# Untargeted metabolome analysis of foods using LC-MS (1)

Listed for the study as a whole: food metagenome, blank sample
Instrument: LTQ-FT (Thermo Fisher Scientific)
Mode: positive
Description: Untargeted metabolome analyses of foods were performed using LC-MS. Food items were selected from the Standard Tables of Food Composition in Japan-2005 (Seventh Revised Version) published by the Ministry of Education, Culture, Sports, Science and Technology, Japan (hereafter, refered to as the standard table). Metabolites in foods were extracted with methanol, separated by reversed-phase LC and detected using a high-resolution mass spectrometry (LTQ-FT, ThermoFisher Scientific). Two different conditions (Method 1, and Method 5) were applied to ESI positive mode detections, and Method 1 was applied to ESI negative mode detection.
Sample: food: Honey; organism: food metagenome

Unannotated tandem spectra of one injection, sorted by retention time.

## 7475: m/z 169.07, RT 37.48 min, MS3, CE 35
70.7088 / 5, 80.9362 / 20, 123.0802 / 100, 139.0256 / 25, 140.9574 / 13, 151.0411 / 34

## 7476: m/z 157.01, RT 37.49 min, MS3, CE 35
96.9483 / 5, 110.8354 / 12, 138.9910 / 100

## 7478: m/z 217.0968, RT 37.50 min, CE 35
143.9812 / 100, 171.0288 / 22, 173.0869 / 18

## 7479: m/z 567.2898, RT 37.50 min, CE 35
170.8360 / 10, 217.0051 / 100, 386.9366 / 6, 406.4861 / 5, 464.1840 / 10, 506.9359 / 20, 523.7260 / 5, 548.9273 / 23, 549.6703 / 5

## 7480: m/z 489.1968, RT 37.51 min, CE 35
182.8989 / 21, 217.1932 / 8, 235.1556 / 4, 245.2160 / 7, 277.8828 / 5, 290.8424 / 27, 309.1508 / 59, 327.2232 / 97, 345.1407 / 60, 389.4034 / 6, 409.9979 / 11, 417.2723 / 7, 423.0405 / 8, 435.0070 / 8, 453.1696 / 81, 471.1373 / 100

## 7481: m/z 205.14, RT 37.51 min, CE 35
96.8559 / 14, 114.0572 / 21, 114.9715 / 32, 126.0035 / 4, 127.0094 / 15, 138.8262 / 25, 145.0349 / 7, 151.0316 / 10, 156.9943 / 19, 168.8957 / 100, 177.0621 / 12, 187.0043 / 67, 188.1702 / 14

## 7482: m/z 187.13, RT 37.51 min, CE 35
123.0207 / 8, 138.9622 / 16, 150.9802 / 67, 156.9608 / 92, 169.0507 / 100

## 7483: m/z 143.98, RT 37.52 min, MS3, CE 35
117.0761 / 100, 127.2503 / 22

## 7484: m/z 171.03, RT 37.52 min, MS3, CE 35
144.0402 / 50, 153.9813 / 100, 156.0634 / 11

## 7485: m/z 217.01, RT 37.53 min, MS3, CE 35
65.4920 / 5, 143.9962 / 100, 171.2009 / 11, 173.0969 / 23

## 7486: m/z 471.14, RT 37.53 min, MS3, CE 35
159.1815 / 11, 164.9283 / 14, 183.1363 / 16, 203.3013 / 12, 230.2294 / 22, 241.2099 / 12, 261.2112 / 12, 267.0599 / 21, 273.1931 / 36, 291.0071 / 11, 299.1812 / 23, 309.1000 / 99, 327.2142 / 21, 332.1658 / 11, 337.4590 / 11, 358.9686 / 12, 367.2554 / 17, 373.2885 / 16, 397.1070 / 15, 399.0140 / 18, 435.3776 / 12, 453.4498 / 100

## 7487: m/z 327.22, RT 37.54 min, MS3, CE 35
126.8205 / 15, 136.8340 / 8, 165.1086 / 27, 179.3137 / 19, 183.0964 / 100, 200.8202 / 34, 231.0336 / 19, 245.0682 / 25, 291.1017 / 51, 309.1222 / 91

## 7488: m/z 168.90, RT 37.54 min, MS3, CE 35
111.0372 / 56, 123.8240 / 10, 125.9879 / 20, 127.0185 / 36, 139.0761 / 25, 140.8375 / 28, 150.4358 / 12, 151.1476 / 100

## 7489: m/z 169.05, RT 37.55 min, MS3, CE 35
70.8939 / 7, 80.8859 / 21, 112.9009 / 7, 123.0411 / 100, 139.0671 / 20, 140.8642 / 12, 151.0517 / 33

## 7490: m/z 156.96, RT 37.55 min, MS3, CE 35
96.9693 / 8, 110.9458 / 18, 138.9551 / 100

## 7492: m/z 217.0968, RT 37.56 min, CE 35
144.0167 / 100, 171.0494 / 18, 173.0877 / 19, 188.1438 / 4

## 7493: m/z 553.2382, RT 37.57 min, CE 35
217.1073 / 100, 484.2488 / 4, 535.3083 / 14

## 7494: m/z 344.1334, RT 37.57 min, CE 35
120.0625 / 11, 166.0708 / 17, 298.1272 / 77, 326.0997 / 100

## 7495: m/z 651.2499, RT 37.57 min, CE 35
296.9369 / 13, 308.6675 / 42, 309.2899 / 68, 327.0454 / 7, 434.3660 / 17, 453.4367 / 6, 489.3156 / 100, 525.6585 / 16, 593.3193 / 26, 596.9169 / 6, 616.3863 / 15, 619.7934 / 18, 632.9809 / 15, 633.7584 / 44

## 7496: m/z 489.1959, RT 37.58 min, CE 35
183.0745 / 16, 200.9234 / 9, 217.0792 / 11, 273.1624 / 7, 291.0469 / 24, 309.2082 / 39, 327.1817 / 100, 345.1954 / 64, 417.1977 / 6, 423.0148 / 10, 435.2019 / 21, 453.1349 / 52, 453.8990 / 7, 470.6912 / 25, 471.3358 / 68

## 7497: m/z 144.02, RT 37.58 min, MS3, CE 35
116.9549 / 53, 126.9931 / 100

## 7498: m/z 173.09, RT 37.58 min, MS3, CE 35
132.0566 / 7, 156.0619 / 100

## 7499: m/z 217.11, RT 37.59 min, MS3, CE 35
144.1032 / 100, 171.1330 / 22, 172.9619 / 15

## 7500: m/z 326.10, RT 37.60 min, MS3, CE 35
119.9814 / 14, 145.9557 / 7, 164.1337 / 13, 165.9768 / 13, 175.8826 / 15, 192.0913 / 16, 204.0891 / 5, 209.1562 / 5, 226.0984 / 16, 227.1783 / 14, 244.1167 / 25, 254.0286 / 8, 262.0648 / 23, 272.1535 / 18, 280.0753 / 47, 290.0885 / 5, 298.0957 / 100, 308.1940 / 18

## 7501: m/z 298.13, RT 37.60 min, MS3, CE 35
119.9481 / 15, 123.9836 / 8, 141.9326 / 6, 157.8301 / 6, 159.9710 / 7, 178.0605 / 100, 234.9380 / 4, 280.0805 / 84, 281.1586 / 6

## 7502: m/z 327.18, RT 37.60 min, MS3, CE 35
137.0474 / 53, 165.1484 / 82, 183.0656 / 100, 205.2274 / 92, 224.4303 / 18, 290.3802 / 88, 309.0056 / 63

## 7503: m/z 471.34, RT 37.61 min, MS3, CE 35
144.7495 / 9, 160.2973 / 7, 165.1033 / 12, 183.0114 / 19, 189.0019 / 9, 237.1233 / 10, 244.7896 / 13, 255.3192 / 8, 267.4265 / 10, 291.1762 / 20, 308.6469 / 8, 309.2718 / 52, 312.2476 / 9, 327.0350 / 89, 335.2397 / 12, 369.3860 / 10, 388.2478 / 7, 396.8760 / 19, 425.1168 / 10, 436.3911 / 9, 453.2434 / 100, 462.3076 / 20

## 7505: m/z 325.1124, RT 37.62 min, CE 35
144.9165 / 7, 178.1895 / 5, 185.2279 / 5, 203.1476 / 11, 205.9687 / 8, 253.0897 / 6, 258.8865 / 10, 268.2002 / 100, 269.1830 / 32, 271.0048 / 22, 288.8637 / 78, 306.3206 / 4, 307.1945 / 13

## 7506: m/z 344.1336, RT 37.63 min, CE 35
119.9913 / 6, 166.0074 / 16, 280.1018 / 4, 298.1227 / 88, 326.0889 / 100

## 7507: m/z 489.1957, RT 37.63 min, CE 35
165.0159 / 14, 182.8682 / 15, 200.9741 / 14, 217.1430 / 8, 278.7697 / 6, 291.1193 / 33, 309.1720 / 37, 327.1703 / 100, 345.0621 / 54, 399.3728 / 8, 423.0737 / 6, 435.2633 / 28, 451.7013 / 6, 453.2735 / 56, 470.7059 / 31, 471.3286 / 57

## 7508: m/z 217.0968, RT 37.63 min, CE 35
143.9746 / 100, 171.0272 / 21, 173.0914 / 17

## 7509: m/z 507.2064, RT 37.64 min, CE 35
216.9848 / 13, 291.1964 / 4, 309.1293 / 9, 327.3089 / 12, 344.9760 / 7, 390.3967 / 5, 424.4329 / 5, 453.2883 / 4, 471.3095 / 10, 485.0770 / 10, 488.4776 / 11, 489.2503 / 100

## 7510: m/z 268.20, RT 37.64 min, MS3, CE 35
212.1101 / 100, 252.1274 / 13

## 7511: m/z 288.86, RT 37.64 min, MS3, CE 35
98.4762 / 8, 143.1753 / 20, 145.1504 / 10, 200.1367 / 40, 201.2123 / 42, 228.4207 / 43, 232.9500 / 11, 234.5962 / 28, 253.0102 / 100, 260.9406 / 23, 270.9703 / 66

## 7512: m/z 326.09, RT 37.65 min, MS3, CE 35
120.0839 / 6, 146.0493 / 7, 159.9132 / 4, 164.1760 / 7, 166.0315 / 5, 175.9626 / 15, 192.0101 / 10, 226.0929 / 10, 226.9825 / 14, 244.1286 / 37, 254.0831 / 5, 262.3052 / 15, 272.1172 / 16, 280.1868 / 50, 290.0709 / 6, 298.1071 / 100, 308.1470 / 18

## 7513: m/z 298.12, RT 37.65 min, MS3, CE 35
120.1133 / 12, 123.9482 / 7, 141.9576 / 4, 158.0958 / 6, 159.9925 / 5, 178.0464 / 100, 280.1028 / 73, 281.0764 / 8

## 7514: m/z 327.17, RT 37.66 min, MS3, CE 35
127.1198 / 16, 136.9459 / 9, 147.2061 / 7, 155.1504 / 8, 160.8204 / 4, 165.0463 / 23, 182.8991 / 34, 202.3922 / 5, 245.3374 / 5, 263.0509 / 13, 309.1252 / 100

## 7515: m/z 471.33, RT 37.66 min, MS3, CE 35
219.0596 / 41, 267.1543 / 19, 309.5685 / 37, 327.2146 / 59, 349.2130 / 43, 351.3561 / 53, 427.6480 / 100, 453.3433 / 61

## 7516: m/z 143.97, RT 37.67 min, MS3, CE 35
103.9677 / 100

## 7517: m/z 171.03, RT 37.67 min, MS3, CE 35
141.9608 / 9, 143.9983 / 32, 154.0250 / 100, 155.9942 / 7

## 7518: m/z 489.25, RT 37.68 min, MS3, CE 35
164.9890 / 11, 180.9149 / 23, 183.0475 / 5, 216.8414 / 7, 238.3103 / 7, 255.0604 / 8, 262.9879 / 11, 283.2302 / 26, 291.1096 / 26, 309.1838 / 67, 327.0721 / 100, 344.8605 / 19, 359.0417 / 15, 384.8058 / 15, 386.9884 / 12, 399.1843 / 17, 452.9454 / 6, 459.3549 / 14, 471.3135 / 41

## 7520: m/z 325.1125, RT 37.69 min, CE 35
144.8927 / 11, 162.9631 / 10, 223.0142 / 5, 253.0856 / 7, 259.1324 / 5, 268.1564 / 67, 269.2555 / 40, 270.9826 / 19, 288.9023 / 100, 306.9937 / 17

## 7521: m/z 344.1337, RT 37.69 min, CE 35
120.0320 / 6, 166.0799 / 16, 298.1817 / 76, 326.0293 / 100

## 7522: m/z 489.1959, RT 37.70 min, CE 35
165.1824 / 7, 182.9925 / 33, 200.8017 / 15, 207.2358 / 4, 291.0328 / 37, 309.2291 / 42, 327.2151 / 100, 345.2090 / 69, 376.0668 / 5, 423.1707 / 4, 435.1946 / 19, 453.2185 / 56, 470.5014 / 19, 471.3053 / 87

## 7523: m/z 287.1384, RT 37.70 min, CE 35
269.1339 / 100

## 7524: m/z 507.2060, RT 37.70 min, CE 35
309.0847 / 5, 327.1874 / 11, 345.0865 / 9, 424.1376 / 5, 453.0059 / 10, 471.2617 / 8, 489.1458 / 100, 490.1554 / 10

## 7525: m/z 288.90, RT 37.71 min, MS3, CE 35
138.0692 / 39, 170.7945 / 15, 181.0996 / 21, 194.7705 / 64, 219.1810 / 23, 223.0326 / 38, 243.2426 / 43, 253.1984 / 78, 270.1489 / 12, 270.9871 / 100

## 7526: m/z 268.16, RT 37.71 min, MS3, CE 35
212.0230 / 100, 252.1547 / 6

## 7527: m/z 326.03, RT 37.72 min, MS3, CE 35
120.0284 / 6, 146.1308 / 8, 163.9179 / 15, 166.0515 / 8, 176.0605 / 34, 182.8432 / 7, 192.0031 / 30, 198.2632 / 6, 213.9654 / 4, 225.9173 / 17, 227.0573 / 24, 244.1028 / 24, 253.9557 / 25, 262.0978 / 12, 272.3033 / 15, 280.1273 / 62, 282.4718 / 12, 298.1057 / 100, 307.9613 / 21

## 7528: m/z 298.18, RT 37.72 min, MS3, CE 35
120.0669 / 9, 123.9210 / 5, 160.0119 / 6, 178.0729 / 100, 235.1139 / 5, 280.1015 / 75

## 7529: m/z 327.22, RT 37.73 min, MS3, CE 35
126.9539 / 22, 137.1437 / 15, 165.0397 / 28, 182.9825 / 44, 207.2496 / 5, 209.2622 / 5, 221.1283 / 16, 249.3430 / 16, 278.5815 / 7, 291.1671 / 6, 309.2029 / 100

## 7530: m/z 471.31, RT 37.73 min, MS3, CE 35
137.1239 / 9, 155.2048 / 11, 165.1103 / 29, 183.1842 / 30, 225.0614 / 7, 245.1346 / 10, 252.9912 / 14, 259.0500 / 24, 267.1358 / 11, 276.3898 / 14, 309.1808 / 49, 325.0722 / 17, 327.0804 / 46, 344.2734 / 10, 415.1393 / 13, 423.1661 / 9, 425.4186 / 11, 426.5020 / 17, 427.3294 / 7, 435.2452 / 16, 453.1800 / 100, 454.5360 / 13

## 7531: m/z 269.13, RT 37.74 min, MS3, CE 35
194.9892 / 6, 197.1300 / 4, 208.4812 / 12, 209.2070 / 41, 222.9635 / 13, 233.1224 / 12, 251.1510 / 100

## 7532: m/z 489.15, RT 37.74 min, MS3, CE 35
164.8963 / 31, 181.3326 / 9, 183.1082 / 18, 245.1304 / 18, 276.0586 / 24, 278.5173 / 19, 281.0865 / 11, 291.0229 / 41, 309.0812 / 42, 310.3279 / 30, 315.2511 / 23, 327.3032 / 63, 345.3934 / 20, 380.0555 / 22, 415.3269 / 8, 445.1742 / 13, 453.0691 / 62, 470.4641 / 21, 471.2308 / 100, 472.2636 / 11

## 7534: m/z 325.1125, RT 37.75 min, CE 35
127.0042 / 4, 144.9303 / 6, 162.9516 / 12, 253.0054 / 7, 258.9618 / 13, 268.1369 / 100, 269.2350 / 36, 270.9864 / 20, 289.0217 / 74, 307.1577 / 17

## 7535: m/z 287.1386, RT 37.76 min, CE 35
269.1588 / 100

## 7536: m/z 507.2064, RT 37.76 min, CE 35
309.3693 / 5, 345.0088 / 13, 453.0791 / 4, 471.2795 / 9, 488.6855 / 37, 489.2867 / 100

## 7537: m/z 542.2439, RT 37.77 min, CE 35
274.1376 / 4, 380.3773 / 5, 385.3580 / 5, 398.2723 / 5, 410.2526 / 4, 413.1274 / 5, 453.4656 / 5, 481.2380 / 6, 488.9824 / 59, 506.4562 / 29, 507.1278 / 100, 513.1417 / 7, 524.4109 / 84, 532.6973 / 11, 533.3873 / 5

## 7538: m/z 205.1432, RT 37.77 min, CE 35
96.9287 / 4, 114.0017 / 14, 115.0695 / 25, 127.0867 / 5, 138.9320 / 13, 151.0153 / 4, 157.1033 / 7, 169.0690 / 43, 177.1078 / 6, 187.0116 / 100, 195.8643 / 4

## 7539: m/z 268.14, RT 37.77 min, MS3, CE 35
212.1222 / 100, 252.1364 / 4

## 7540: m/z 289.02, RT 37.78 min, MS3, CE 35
117.0920 / 27, 145.1197 / 11, 171.0639 / 52, 211.0504 / 39, 222.9273 / 11, 252.9319 / 100, 260.9362 / 10

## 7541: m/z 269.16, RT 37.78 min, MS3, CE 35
195.0387 / 7, 208.1447 / 7, 209.1049 / 54, 221.0590 / 6, 223.1527 / 11, 233.1904 / 11, 251.1782 / 100

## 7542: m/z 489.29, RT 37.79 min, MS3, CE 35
217.0233 / 14, 291.0735 / 26, 308.7759 / 5, 309.3806 / 38, 326.9814 / 68, 345.0195 / 9, 357.1436 / 6, 360.3499 / 5, 363.5004 / 4, 376.4430 / 19, 401.1796 / 11, 416.8562 / 5, 428.9533 / 7, 435.2972 / 8, 453.0854 / 20, 461.1747 / 8, 471.2273 / 100
